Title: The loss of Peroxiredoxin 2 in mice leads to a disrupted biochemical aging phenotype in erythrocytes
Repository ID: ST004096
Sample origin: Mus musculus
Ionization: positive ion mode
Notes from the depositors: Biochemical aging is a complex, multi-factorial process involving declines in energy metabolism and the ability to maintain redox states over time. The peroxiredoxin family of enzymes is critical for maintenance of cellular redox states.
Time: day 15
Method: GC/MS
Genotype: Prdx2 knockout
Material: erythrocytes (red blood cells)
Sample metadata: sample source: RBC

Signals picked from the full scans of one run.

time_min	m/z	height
15.70	194.1	7.7e4
15.70	203.2	6.1e4
15.71	222.0	9.2e4
15.71	311.2	6.2e4
15.72	268.1	1.1e5
15.72	356.3	8.3e4
15.72	253.2	8.3e4
15.72	279.2	1.2e5
15.73	252.2	6.8e4
15.73	399.1	6.2e4
15.73	323.9	5.9e4
15.73	357.2	8.5e4
15.73	250.2	7.9e4
15.73	329.1	6.2e4
15.73	144.8	6.0e4
15.74	71.7	7.1e4
15.74	77.2	6.3e4
15.74	223.1	8.1e4
15.74	179.1	6.5e4
15.74	295.2	6.2e4
15.74	428.9	1.5e5
15.74	96.6	6.9e4
15.75	280.6	2.0e5
15.75	325.3	1.0e5
15.75	161.1	6.1e4
15.75	339.9	8.1e4
15.76	87.2	7.1e4
15.76	429.5	8.2e4
15.77	72.2	2.3e5
15.77	416.1	7.5e4
15.77	132.1	5.9e4
15.77	205.6	1.6e5
15.77	204.4	1.3e5
15.77	253.2	9.1e4
15.77	339.1	7.4e4
15.78	429.1	1.9e5
15.78	71.6	6.7e4
15.78	402.2	6.3e4
15.78	117.1	6.8e4
15.79	177.1	1.3e5
15.79	356.5	8.7e4
15.79	195.1	6.8e4
15.79	121.1	6.1e4
15.79	252.9	9.3e4
15.79	416.0	6.1e4
15.80	177.2	9.5e4
15.80	197.2	8.0e4
15.80	189.1	7.1e4
15.80	116.8	6.6e4
15.80	266.4	8.2e4
15.80	268.3	7.4e4
15.80	120.3	6.2e4
15.81	249.1	1.2e5
15.81	269.0	1.1e5
15.81	357.1	7.5e4
15.82	430.0	7.0e4
15.82	97.0	7.5e4
15.82	71.3	7.4e4
15.82	329.0	6.3e4
15.82	134.2	6.8e4
15.82	55.1	6.1e4
15.83	280.5	2.1e5
15.83	339.4	7.1e4
15.84	340.3	9.8e4
15.84	70.9	8.2e4
15.84	89.2	7.1e4
15.84	315.2	6.6e4
15.84	279.4	9.1e4
15.85	220.7	8.8e4
15.85	190.2	8.1e4
15.85	344.0	6.7e4
15.86	178.0	6.9e4
15.86	339.7	1.0e5
15.86	189.1	6.6e4
15.87	95.3	1.5e5
15.87	415.1	1.4e5
15.87	146.2	1.2e5
15.87	223.1	8.8e4
15.87	250.3	6.4e4
15.88	205.3	2.3e5
15.89	203.2	6.8e4
15.89	430.2	1.4e5
15.89	295.2	8.5e4
15.89	134.1	8.1e4
15.89	103.0	7.8e4
15.89	121.2	6.7e4
15.90	149.1	1.1e5
15.90	280.4	2.0e5
15.90	429.4	9.6e4
15.91	253.1	8.6e4
15.91	340.1	6.6e4
15.91	329.1	6.5e4
15.91	72.2	1.5e5
15.91	219.1	7.3e4
15.91	145.1	6.8e4
15.91	326.1	9.3e4
15.91	251.9	6.0e4
15.92	268.1	1.2e5
15.92	176.7	1.1e5
15.92	204.3	8.6e4
15.92	324.5	7.2e4
15.92	205.8	2.1e5
15.92	204.9	1.4e5
15.92	189.4	8.2e4
15.92	344.0	6.6e4
15.92	254.2	6.5e4
15.92	55.1	6.4e4
15.93	266.3	7.8e4
15.93	145.6	7.1e4
15.93	104.9	6.8e4
15.94	279.8	7.1e4
15.94	251.1	9.8e4
15.94	279.4	7.4e4
15.94	399.1	7.1e4
15.94	340.3	1.7e5
15.94	431.2	9.5e4
15.94	103.1	7.3e4
15.95	189.4	8.5e4
15.95	339.1	1.1e5
15.95	179.0	9.5e4
15.95	95.7	8.1e4
15.96	266.0	7.5e4
15.96	131.2	7.3e4
15.96	176.3	6.1e4
15.96	96.3	2.2e5
15.96	194.1	1.0e5
15.96	190.3	9.3e4
15.96	71.6	7.8e4
15.96	117.1	7.3e4
15.96	401.1	1.2e5
15.96	97.0	8.6e4
15.96	76.8	7.0e4
15.97	339.8	9.4e4
15.97	344.1	6.5e4
15.98	146.4	1.9e5
15.98	354.7	1.3e5
15.98	416.1	6.9e4
15.98	210.1	1.1e5
15.98	357.2	6.8e4
15.99	195.1	6.9e4
15.99	177.1	1.4e5
15.99	295.1	8.9e4
16.00	431.1	9.1e4
16.00	165.1	8.6e4
16.00	91.1	6.9e4
16.00	220.3	6.5e4
16.01	115.0	9.1e4
16.01	343.7	7.3e4
16.01	340.6	1.6e5
16.01	119.1	1.1e5
16.01	77.2	6.1e4
16.01	429.1	2.3e5
16.01	161.0	7.5e4
16.02	192.4	1.3e5
16.02	131.9	8.1e4
16.02	325.7	6.5e4
16.02	210.1	9.4e4
16.03	253.3	7.8e4
16.03	250.1	6.4e4
16.04	329.1	1.1e5
16.04	163.0	7.0e4
16.04	343.1	1.6e5
16.04	326.2	1.2e5
16.04	115.1	9.7e4
16.04	324.3	8.9e4
16.04	220.7	8.4e4
16.04	269.2	6.6e4
16.04	219.2	7.9e4
16.04	222.1	7.4e4
16.05	430.9	9.0e4
16.05	78.1	6.2e4
16.05	340.2	8.9e4
16.05	190.1	7.6e4
16.05	204.1	7.5e4
16.06	132.4	1.1e5
16.06	430.1	7.8e4
16.06	134.2	6.9e4
16.06	313.2	6.4e4
16.06	71.1	6.6e4
16.06	279.2	6.3e4
16.07	116.4	9.5e4
16.07	239.1	7.4e4
16.08	102.9	1.1e5
16.08	248.8	9.2e4
16.08	252.7	7.0e4
16.08	339.3	7.0e4
16.08	221.9	6.6e4
16.09	120.0	6.8e4
16.09	401.0	6.5e4
16.09	295.1	1.0e5
16.09	430.3	9.3e4
16.09	220.4	6.0e4
16.09	96.6	1.4e5
16.09	328.1	8.4e4
16.10	146.1	8.5e4
16.10	135.1	1.3e5
16.10	267.9	6.7e4
16.11	204.3	1.1e5
16.11	95.6	1.0e5
16.11	357.1	8.3e4
16.11	250.6	8.2e4
16.11	176.2	6.2e4
16.11	189.2	7.2e4
16.12	431.2	9.2e4
16.13	264.8	9.9e4
16.13	268.1	1.1e5
16.13	399.2	6.5e4
16.13	204.3	9.4e4
16.13	222.2	8.7e4
16.13	89.1	6.2e4
16.14	340.6	1.6e5
16.14	71.5	7.4e4
16.14	117.0	7.1e4
16.14	269.0	8.8e4
16.14	179.2	8.2e4
16.14	121.1	7.7e4
16.14	329.1	6.0e4
16.15	218.9	9.3e4
16.15	400.8	6.0e4
16.15	280.1	1.4e5
16.15	266.2	9.7e4
16.15	85.1	6.0e4
16.16	415.1	1.2e5
16.16	355.5	8.7e4
16.16	190.2	8.0e4
16.16	131.2	7.7e4
16.16	77.1	6.8e4
16.16	87.1	6.8e4
16.16	203.3	1.1e5
16.16	177.1	9.7e4
16.16	324.4	8.9e4
16.16	339.2	8.5e4
16.16	416.1	6.6e4
16.17	163.0	1.0e5
16.17	75.4	9.3e4
16.18	118.2	5.9e4
16.18	248.9	1.6e5
16.18	278.5	6.1e4
16.18	284.2	6.8e4
16.19	105.1	6.7e4
16.20	340.0	6.5e4
16.21	328.2	1.4e5
16.21	162.1	6.1e4
16.21	146.5	1.5e5
16.21	280.4	1.4e5
16.21	253.1	1.2e5
16.21	87.1	9.0e4
16.21	55.3	6.9e4
16.21	161.1	6.7e4
16.22	327.9	8.0e4
16.23	219.2	6.9e4
16.23	204.0	7.2e4
16.23	279.1	6.6e4
16.23	130.9	6.9e4
16.24	59.1	1.1e5
16.24	356.1	9.1e4
16.24	206.0	2.5e5
16.24	197.2	1.1e5
16.24	221.4	1.1e5
16.24	132.3	9.6e4
16.24	176.4	7.5e4
16.24	78.1	6.8e4
16.25	238.8	7.3e4
16.25	329.1	6.4e4
16.25	315.2	6.1e4
16.25	179.1	8.7e4
16.25	313.3	7.5e4
16.26	357.1	8.9e4
16.26	250.2	5.9e4
16.26	55.1	7.2e4
16.26	284.1	6.7e4
16.26	354.4	6.3e4
16.26	133.1	2.5e5
16.26	255.2	6.5e4
16.27	165.1	7.4e4
16.27	340.1	1.0e5
16.27	253.2	8.2e4
16.27	339.1	7.8e4
16.27	145.0	6.1e4
16.28	204.2	7.8e4
16.28	179.1	7.2e4
16.28	194.1	8.0e4
16.29	190.3	1.3e5
16.29	177.1	1.2e5
16.29	295.1	9.3e4
16.29	401.2	8.1e4
16.29	282.9	1.7e5
16.29	356.3	9.8e4
16.29	357.3	8.6e4
16.29	131.3	8.0e4
16.29	96.9	7.5e4
16.29	279.8	8.1e4
16.29	71.5	6.8e4
16.29	398.9	6.7e4
16.30	205.6	1.7e5
16.30	72.2	1.6e5
16.30	148.1	1.4e5
16.30	431.1	6.5e4
16.30	328.8	9.7e4
16.31	343.0	1.6e5
16.31	72.1	2.4e5
16.31	164.8	6.2e4
16.32	95.3	1.1e5
16.32	239.1	1.0e5
16.32	399.2	9.7e4
16.32	253.1	9.2e4
16.32	340.0	1.5e5
16.32	416.1	8.5e4
16.32	78.1	6.0e4
16.33	210.1	7.7e4
16.33	251.1	8.9e4
16.33	277.2	5.9e4
16.34	279.3	9.2e4
16.34	195.1	7.1e4
16.34	255.3	6.3e4
16.34	119.1	9.7e4
16.34	295.1	9.2e4
16.34	162.3	5.9e4
16.35	146.3	1.3e5
16.35	343.4	1.2e5
16.35	204.5	1.1e5
16.35	280.2	1.5e5
16.35	190.1	8.1e4
16.36	328.0	8.9e4
16.36	102.7	7.5e4
16.36	205.2	2.0e5
16.36	163.1	7.6e4
16.36	329.1	6.9e4
16.36	161.0	6.0e4
16.37	339.8	6.7e4
16.38	357.2	6.5e4
16.38	149.1	1.1e5
16.38	219.1	9.8e4
16.38	117.0	7.5e4
16.38	399.0	5.9e4
16.39	340.3	1.4e5
16.39	96.8	1.2e5
16.39	165.1	9.8e4
16.39	250.1	6.5e4
16.39	155.2	6.4e4
16.39	326.1	1.3e5
16.39	223.0	7.5e4
16.39	284.2	6.8e4
16.40	129.0	2.0e5
16.40	118.9	1.0e5
16.40	71.2	9.0e4
16.40	83.2	7.0e4
16.40	189.0	6.2e4
16.40	206.0	2.3e5
16.40	148.1	1.8e5
16.40	57.2	9.3e4
16.40	220.5	8.3e4
16.40	81.1	5.9e4
16.41	280.1	1.3e5
16.41	55.2	1.2e5
16.41	251.1	1.2e5
16.41	308.8	6.5e4
16.41	75.1	2.3e5
16.41	310.4	1.0e5
16.41	103.1	8.5e4
16.41	66.9	7.3e4
16.41	87.2	7.2e4
16.41	414.9	6.8e4
16.41	343.8	8.7e4
16.41	269.0	6.6e4
16.41	194.9	6.3e4
16.42	132.4	6.0e4
16.42	117.1	7.1e4
16.43	134.1	1.0e5
16.43	311.6	7.2e4
16.43	222.1	7.1e4
16.44	265.4	9.9e4
16.44	279.6	9.5e4
16.44	117.3	8.5e4
16.44	428.6	7.7e4
16.44	295.2	7.2e4
16.44	203.1	6.6e4
16.44	163.1	7.6e4
16.44	357.2	7.2e4
16.44	135.1	1.6e5
16.45	430.1	1.1e5
16.45	340.4	1.8e5
16.45	431.2	1.2e5
16.45	328.1	7.0e4
16.45	119.7	6.2e4
16.46	278.6	8.4e4
16.46	131.2	8.0e4
16.46	165.2	7.4e4
16.46	354.3	6.3e4
16.46	268.1	1.1e5
16.46	415.2	1.0e5
16.46	284.1	6.8e4
16.46	356.2	1.0e5
16.46	220.2	6.5e4
16.47	206.0	2.5e5
16.47	72.0	1.4e5
16.47	178.3	6.7e4
16.48	121.1	9.7e4
16.48	132.1	6.0e4
16.49	324.2	7.6e4
